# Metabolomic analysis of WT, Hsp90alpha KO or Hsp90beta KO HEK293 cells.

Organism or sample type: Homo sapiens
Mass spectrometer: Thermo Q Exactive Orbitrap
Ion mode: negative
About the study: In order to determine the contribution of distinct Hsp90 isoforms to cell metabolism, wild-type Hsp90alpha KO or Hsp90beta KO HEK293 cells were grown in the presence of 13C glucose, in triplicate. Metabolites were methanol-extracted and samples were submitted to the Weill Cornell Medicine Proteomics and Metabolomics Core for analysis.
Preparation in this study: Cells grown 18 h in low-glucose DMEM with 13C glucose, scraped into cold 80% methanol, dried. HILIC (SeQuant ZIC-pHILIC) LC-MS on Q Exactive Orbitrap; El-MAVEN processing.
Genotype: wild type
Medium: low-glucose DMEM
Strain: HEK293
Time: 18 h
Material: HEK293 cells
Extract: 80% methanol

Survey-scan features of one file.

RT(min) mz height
13.74 289.995 1.3e5
13.74 190.036 1.2e5
13.74 306.574 9.2e4
13.74 228.052 8.9e4
13.74 130.061 7.7e4
13.74 152.047 5.4e4
13.74 317.099 4.4e4
13.74 147.049 3.5e4
13.74 128.018 3.2e4
13.74 844.870 3.2e4
13.76 633.133 3.2e5
13.76 829.096 1.3e5
13.76 202.072 1.2e5
13.76 119.039 4.0e4
13.78 807.113 2.4e5
13.78 176.035 3.2e4
13.78 278.099 3.2e4
13.80 206.057 4.2e4
13.82 393.073 1.0e5
13.82 344.039 7.7e4
13.82 345.985 6.6e4
13.82 130.061 6.2e4
13.82 554.125 3.4e4
13.82 173.046 3.1e4
13.85 154.975 2.4e5
13.85 254.959 1.1e5
13.85 435.065 9.2e4
13.85 342.975 4.6e4
13.85 432.055 4.6e4
13.85 343.978 4.4e4
13.85 119.039 4.2e4
13.85 334.027 3.2e4
13.87 282.963 3.1e5
13.87 373.989 2.0e5
13.87 158.082 1.8e5
13.87 376.999 1.6e5
13.87 130.042 1.4e5
13.87 149.009 6.9e4
13.87 306.024 6.3e4
13.87 491.049 6.0e4
13.87 423.065 5.9e4
13.87 163.015 4.4e4
13.87 284.969 3.6e4
13.87 194.939 2.8e4
13.89 337.038 6.0e4
13.89 234.158 5.1e4
13.89 190.000 4.0e4
13.89 380.940 3.9e4
13.89 630.823 3.0e4
13.89 166.994 2.8e4
13.91 287.921 8.7e4
13.91 383.950 6.7e4
13.91 370.979 5.9e4
13.91 328.081 5.2e4
13.91 284.911 4.4e4
13.91 405.932 4.2e4
13.91 240.081 3.1e4
13.91 304.945 2.7e4
13.93 236.024 2.2e5
13.93 338.989 2.2e5
13.93 461.073 9.2e4
13.93 209.978 3.0e4
13.93 118.999 2.8e4
13.95 459.066 6.2e4
13.95 465.983 6.0e4
13.95 341.999 4.2e4
13.95 344.006 4.2e4
13.95 232.902 3.2e4
13.95 442.986 3.1e4
13.97 489.077 3.4e5
13.97 130.061 6.5e4
13.97 307.955 5.1e4
13.97 90.011 3.2e4
13.97 192.078 2.9e4
13.99 594.098 7.2e4
13.99 593.095 4.8e4
13.99 499.099 4.7e4
13.99 440.132 4.4e4
13.99 177.092 3.3e4
13.99 149.061 3.3e4
14.01 219.563 1.2e5
14.01 373.066 7.6e4
14.01 173.045 3.2e4
14.01 190.999 3.0e4
14.01 318.094 2.9e4
14.01 140.010 2.9e4
14.04 423.043 2.6e5
14.04 521.020 2.0e5
14.04 588.078 1.4e5
14.04 403.009 1.2e5
14.04 619.002 9.7e4
14.04 500.987 7.3e4
14.04 209.030 7.2e4
14.04 86.738 4.6e4
14.04 75.773 3.2e4
14.04 534.818 3.0e4
14.04 716.981 2.8e4
14.06 325.065 2.2e5
14.06 400.067 1.2e5
14.06 607.177 1.0e5
14.06 499.038 6.7e4
14.06 640.984 4.9e4
14.06 113.061 4.5e4
14.06 334.880 3.7e4
14.06 461.028 3.4e4
14.06 269.249 3.1e4
14.06 240.970 2.9e4
14.08 414.859 6.0e4
14.08 543.002 5.1e4
14.08 181.947 3.4e4
14.08 195.041 3.1e4
14.08 166.034 3.0e4
14.08 141.067 2.9e4
14.08 443.017 2.7e4
14.10 122.025 2.1e5
14.10 264.161 3.9e4
14.10 308.058 3.7e4
14.10 91.030 2.8e4
14.12 434.865 1.1e5
14.12 353.005 7.9e4
14.12 102.056 7.1e4
14.12 170.985 4.1e4
14.12 274.887 4.0e4
14.14 359.050 2.7e5
14.14 381.032 1.4e5
14.14 165.041 6.7e4
14.14 473.072 6.6e4
14.14 576.988 5.0e4
14.14 96.972 3.9e4
14.14 554.826 3.5e4
14.16 283.055 1.1e5
14.16 298.932 8.8e4
14.16 532.842 8.0e4
14.16 479.009 6.3e4
14.16 156.925 5.8e4
14.16 374.032 5.1e4
14.16 318.512 4.8e4
14.16 243.062 4.7e4
14.16 119.039 4.5e4
14.16 457.027 4.3e4
14.16 456.847 3.5e4
14.16 159.965 3.1e4
14.18 154.928 1.8e5
14.18 336.887 1.5e5
14.18 170.977 1.2e5
14.18 276.055 1.1e5
14.18 130.061 7.3e4
14.18 198.077 3.4e4
14.18 203.056 3.3e4
14.18 256.992 2.8e4
14.21 205.035 1.7e5
14.21 289.068 1.1e5
14.21 260.976 8.0e4
14.21 149.024 6.1e4
14.21 464.994 3.9e4
14.21 328.081 3.7e4
14.21 387.045 3.6e4
14.21 152.072 3.1e4
14.21 271.057 2.9e4
14.23 345.034 2.7e5
14.23 610.118 8.2e4
14.23 223.020 3.6e4
14.23 194.906 3.6e4
14.23 163.004 3.5e4
14.23 244.986 2.8e4
14.25 229.047 3.4e5
14.25 88.988 2.8e5
14.25 367.016 8.1e4
14.25 130.061 7.2e4
14.25 186.965 6.5e4
14.25 474.076 5.3e4
14.25 276.937 3.0e4
14.27 359.040 1.1e5
14.27 269.039 6.9e4
14.27 267.962 5.2e4
14.27 264.952 3.2e4
14.29 285.963 3.3e5
14.29 314.896 2.0e5
14.29 404.043 6.4e4
14.29 336.878 5.3e4
14.29 387.035 5.1e4
14.29 304.553 4.5e4
14.29 412.870 4.2e4
14.29 135.030 3.1e4
14.29 166.994 2.7e4
14.31 216.919 3.5e5
14.31 345.024 3.2e5
14.31 292.914 6.2e4
14.31 367.006 3.6e4
14.31 153.056 3.6e4
14.31 117.929 3.3e4
14.33 535.085 1.6e5
14.33 282.953 1.6e5
14.33 336.868 6.2e4
14.33 773.211 3.7e4
14.33 200.945 3.4e4
14.36 779.231 6.6e4
14.36 336.859 4.5e4
14.36 545.001 3.9e4
14.36 157.014 3.7e4
14.36 254.949 3.6e4
14.36 135.051 3.4e4
14.38 447.034 3.6e5
14.38 176.926 2.7e5
14.38 98.956 2.6e5
14.38 195.927 2.5e5
14.38 445.027 1.2e5
14.38 269.949 7.7e4
14.38 269.911 6.5e4
14.38 446.031 6.2e4
14.38 314.886 6.1e4
14.38 143.046 5.6e4
14.38 97.959 5.0e4
14.38 292.905 3.0e4
14.40 389.105 2.8e5
14.40 196.885 1.8e5
14.40 386.095 1.6e5
14.40 539.984 7.7e4
14.40 178.963 7.6e4
14.40 535.586 6.8e4
14.40 370.969 6.7e4
14.40 218.905 6.7e4
14.40 253.467 6.0e4
14.40 314.877 5.9e4
14.40 140.024 3.4e4
14.40 170.082 3.1e4
14.40 583.945 3.1e4
14.40 159.114 2.9e4
14.40 123.028 2.9e4
14.42 284.481 1.5e5
14.42 254.470 1.5e5
14.42 281.972 1.4e5
14.42 610.095 1.1e5
14.42 580.932 1.0e5
14.42 139.051 7.0e4
14.42 252.966 6.2e4
14.42 282.976 5.4e4
14.42 278.027 3.8e4
14.42 136.892 3.5e4
14.42 218.006 3.4e4
14.42 91.030 3.0e4
14.44 379.005 3.5e5
14.44 406.005 1.9e5
14.44 243.485 1.4e5
14.44 585.954 8.1e4
14.44 273.002 5.4e4
14.44 96.957 5.0e4
14.44 294.862 4.7e4
14.44 604.073 4.4e4
14.44 609.089 3.2e4
14.46 275.017 2.4e5
14.46 405.002 1.9e5
14.46 251.962 1.6e5
14.46 371.538 7.4e4
14.46 130.061 7.2e4
14.46 615.112 6.0e4
14.46 242.482 5.8e4
14.46 390.105 4.4e4
14.46 154.919 4.1e4
14.46 582.943 3.8e4
14.46 700.898 3.6e4
14.46 163.051 3.4e4
14.46 612.101 3.0e4
14.48 372.985 1.6e5
14.48 564.955 8.4e4
14.48 241.980 5.1e4
14.48 283.477 4.9e4
14.48 118.942 4.4e4
14.48 238.901 4.3e4
14.48 178.015 3.1e4
14.48 196.941 3.0e4
14.48 567.963 2.9e4
14.50 240.977 1.3e5
14.50 607.938 1.0e5
14.50 378.002 7.3e4
14.50 569.971 6.8e4
14.50 172.143 3.5e4
14.50 124.052 3.0e4
14.52 509.960 1.1e5
14.52 280.034 9.5e4
14.52 580.940 8.5e4
14.52 344.030 7.5e4
14.52 178.051 4.1e4
14.52 119.039 4.0e4
14.52 158.925 3.4e4
14.52 338.023 3.4e4
14.52 605.932 3.3e4
14.55 504.944 1.3e5
14.55 174.937 9.2e4
14.55 272.914 3.6e4
14.55 339.026 3.1e4
14.57 138.971 1.5e5
14.57 341.033 9.0e4
14.57 352.959 7.4e4
14.57 254.904 6.5e4
14.57 358.979 6.3e4
14.57 506.950 5.1e4
14.57 303.459 3.1e4
14.59 602.921 1.1e5
14.59 200.986 9.4e4
14.59 261.011 9.3e4
14.59 604.927 3.5e4
14.59 412.871 3.1e4
14.59 612.153 2.7e4
14.61 254.991 8.7e4
14.61 199.134 4.4e4
14.61 258.052 3.0e4
14.63 379.015 5.1e4
14.63 283.989 4.5e4
14.63 353.004 4.3e4
14.63 507.953 3.6e4
14.63 254.913 3.4e4
14.63 183.066 2.7e4
14.63 126.936 2.7e4
14.65 292.923 1.6e5
14.65 313.995 7.4e4
14.65 308.978 3.7e4
14.67 486.994 2.7e5
14.67 579.958 8.2e4
14.67 503.959 7.1e4
14.67 601.939 7.0e4
14.67 407.027 6.1e4
14.67 485.990 4.7e4
14.67 117.929 3.2e4
14.70 171.078 6.2e4
14.72 288.987 1.8e5
14.72 119.031 4.5e4
14.72 290.994 4.3e4
14.72 240.485 4.1e4
14.72 105.038 2.7e4
14.74 402.011 2.3e5
14.74 281.480 1.5e5
14.74 130.061 8.3e4
14.74 295.984 5.7e4
14.74 172.098 4.2e4
14.74 192.078 2.8e4
14.76 191.012 2.2e5
14.76 484.987 9.1e4
14.76 290.968 5.5e4
14.76 162.056 5.2e4
14.76 429.146 4.8e4
14.76 251.148 3.6e4
14.78 94.030 7.8e4
14.78 342.517 3.8e4
14.78 148.040 3.5e4
14.78 355.314 3.0e4
14.78 156.001 2.8e4
14.78 140.010 2.8e4
14.80 290.945 8.0e4
14.80 168.999 4.6e4
14.80 189.031 3.3e4
14.80 124.052 2.8e4
14.82 442.987 9.2e4
14.82 288.997 6.9e4
14.82 372.047 6.7e4
14.82 310.968 5.7e4
14.82 176.035 3.3e4
14.82 366.026 3.2e4
14.84 273.010 1.4e5
14.84 559.020 4.6e4
14.84 406.992 4.3e4
14.84 407.036 3.9e4
14.84 172.001 3.5e4
14.87 196.036 2.0e5
14.87 112.012 1.6e5
14.87 344.005 1.6e5
14.87 408.956 1.2e5
14.87 405.029 9.4e4
14.87 184.955 6.3e4
14.87 295.005 5.6e4
14.87 312.955 5.5e4
14.87 415.130 4.8e4
14.87 117.075 3.9e4
14.87 232.988 3.9e4
14.87 410.962 3.5e4
14.87 191.000 3.2e4
14.89 310.978 2.9e5
14.89 213.002 1.3e5
14.89 332.960 7.6e4
14.89 273.023 5.0e4
14.89 430.938 3.9e4
14.89 173.046 3.6e4
14.89 269.249 3.1e4
14.91 436.967 7.2e4
14.91 347.013 6.0e4
14.91 248.978 4.8e4
14.95 122.025 1.7e5
14.95 130.061 1.1e5
14.95 131.026 5.5e4
14.95 91.030 2.8e4
14.97 130.023 1.4e5
14.97 154.051 7.0e4
14.97 458.948 6.4e4
14.97 200.056 3.4e4
14.97 171.030 2.7e4
15.00 85.030 1.1e5
15.00 169.087 1.1e5
15.00 360.971 8.6e4
15.00 343.002 6.4e4
15.00 368.999 5.8e4
